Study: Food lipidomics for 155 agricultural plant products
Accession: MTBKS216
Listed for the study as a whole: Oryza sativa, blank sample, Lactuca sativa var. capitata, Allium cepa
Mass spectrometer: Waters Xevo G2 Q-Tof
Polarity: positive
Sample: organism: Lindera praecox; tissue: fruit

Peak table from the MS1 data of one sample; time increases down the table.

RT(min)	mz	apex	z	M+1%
11.94	872.563	3.7e2	-	-
11.95	695.460	4.5e2	-	-
11.95	279.160	3.7e2	-	-
11.95	717.532	3.4e2	-	-
11.96	147.934	5.8e2	-	-
11.96	688.488	4.1e2	-	-
11.97	170.132	8.8e2	-	-
11.97	128.109	5.9e2	-	-
11.97	118.087	3.6e2	-	-
11.97	142.122	3.2e2	-	-
11.97	114.095	3.2e2	-	-
11.97	155.119	4.5e2	-	-
11.97	717.521	3.6e2	-	-
11.98	872.585	3.0e2	-	-
11.99	188.958	1.2e3	-	-
11.99	871.541	1.0e3	-	-
12.00	691.507	5.4e2	-	-
12.00	575.498	5.3e2	-	-
12.00	169.135	9.0e2	-	-
12.00	695.472	5.2e2	-	-
12.00	1521.362	5.6e2	-	-
12.00	167.036	3.3e2	-	-
12.01	690.515	1.0e3	-	-
12.01	715.527	4.3e2	-	-
12.01	279.165	3.0e2	-	-
12.01	714.514	9.8e2	-	-
12.01	871.579	4.1e2	-	-
12.01	169.125	3.0e2	-	-
12.02	1522.376	6.7e2	-	-
12.02	279.153	4.0e2	-	-
12.02	427.368	7.8e2	-	-
12.02	139.122	3.6e2	-	-
12.03	170.128	1.1e3	-	-
12.03	111.093	5.8e2	-	-
12.04	690.503	9.8e2	-	-
12.04	183.146	5.5e2	-	-
12.04	716.531	3.3e2	-	-
12.04	714.501	1.0e3	-	-
12.04	575.519	4.4e2	-	-
12.04	576.492	2.9e2	-	-
12.04	838.783	2.8e2	-	-
12.05	149.933	9.5e2	-	-
12.05	301.220	3.2e2	-	-
12.06	111.090	9.0e2	-	-
12.06	712.486	8.6e2	-	-
12.07	392.293	5.0e2	-	-
12.07	125.108	4.8e2	-	-
12.07	183.153	3.7e2	-	-
12.07	697.455	3.5e2	-	-
12.07	199.174	3.2e2	-	-
12.07	427.381	2.8e2	-	-
12.07	1522.357	6.6e2	-	-
12.07	774.586	3.4e2	-	-
12.08	190.958	6.4e2	-	-
12.08	714.508	6.9e2	1	72
12.08	142.123	3.4e2	-	-
12.09	690.495	1.1e3	-	-
12.09	872.559	3.5e2	-	-
12.09	279.159	3.0e2	-	-
12.10	149.021	6.5e2	-	-
12.10	1521.359	5.4e2	-	-
12.10	575.495	5.2e2	-	-
12.10	114.095	4.8e2	-	-
12.10	155.117	4.0e2	-	-
12.10	301.213	6.1e2	-	-
12.10	716.517	3.9e2	-	-
12.10	118.089	3.6e2	-	-
12.10	147.930	1.0e3	-	-
12.10	169.133	1.0e3	-	-
12.10	338.339	4.9e2	-	-
12.11	871.568	7.0e2	-	-
12.11	188.964	3.7e2	-	-
12.11	129.102	5.2e2	-	-
12.11	691.518	5.1e2	-	-
12.11	114.091	4.3e2	-	-
12.12	695.435	3.2e2	-	-
12.12	714.498	9.5e2	-	-
12.12	190.960	5.7e2	-	-
12.12	158.153	2.9e2	-	-
12.13	719.449	3.4e2	-	-
12.13	183.149	5.3e2	-	-
12.14	391.283	1.1e3	-	-
12.14	171.150	4.2e2	-	-
12.15	111.095	4.0e2	-	-
12.15	279.153	4.4e2	-	-
12.16	872.562	9.4e2	-	-
12.16	689.498	3.2e2	-	-
12.16	690.512	1.2e3	-	-
12.16	149.931	8.4e2	-	-
12.16	301.216	5.0e2	-	-
12.16	871.552	2.9e2	-	-
12.17	716.522	3.7e2	-	-
12.17	167.033	3.0e2	-	-
12.17	427.367	7.9e2	-	-
12.17	695.450	7.8e2	-	-
12.17	147.934	6.7e2	-	-
12.17	392.288	4.2e2	-	-
12.18	1523.388	3.8e2	-	-
12.19	151.122	3.4e2	-	-
12.19	129.106	3.4e2	-	-
